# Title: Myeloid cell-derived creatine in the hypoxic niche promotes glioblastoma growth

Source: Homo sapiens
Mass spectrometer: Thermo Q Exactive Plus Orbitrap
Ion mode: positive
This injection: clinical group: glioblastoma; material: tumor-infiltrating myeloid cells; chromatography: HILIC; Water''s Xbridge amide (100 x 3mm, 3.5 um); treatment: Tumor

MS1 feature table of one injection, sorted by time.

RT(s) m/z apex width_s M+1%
34 183.0243 1.4e4 30 -
34 229.1408 1.3e4 18 -
34 337.1422 1.3e4 27 -
36 223.0526 1.4e4 18 -
36 407.0493 1.3e4 42 -
36 168.0518 1.0e4 13 -
36 162.0760 1.0e4 10 -
36 421.2338 9.7e3 19 -
38 150.0583 5.6e4 62 -
38 278.9552 4.6e4 57 -
38 105.1103 1.5e4 27 -
38 223.0086 1.2e4 19 -
38 161.0819 1.2e4 16 -
38 194.1287 1.2e4 44 -
38 280.9493 9.1e3 13 -
40 89.0705 2.2e4 11 -
40 194.0097 1.4e4 42 -
40 298.1857 1.3e4 21 -
40 318.7190 1.3e4 23 -
40 200.1838 1.1e4 19 -
42 239.9771 2.0e4 27 -
44 366.9749 1.4e4 21 -
44 74.0712 1.0e4 13 -
44 139.9454 9.6e3 17 -
45 140.0705 1.6e4 46 -
45 204.9672 1.1e4 13 -
45 178.9248 9.9e3 11 -
47 165.1022 1.9e4 61 -
47 435.3154 1.7e4 35 -
47 123.0575 1.5e4 13 -
47 197.1283 1.3e4 36 -
47 140.9363 1.3e4 15 -
47 139.0501 1.0e4 17 -
49 378.6752 1.4e4 19 -
49 111.0391 1.3e4 21 -
51 89.0709 2.3e4 25 -
51 212.8387 1.4e4 21 -
53 126.0913 1.4e4 36 -
53 387.1797 1.2e4 19 -
53 271.8059 1.1e4 34 -
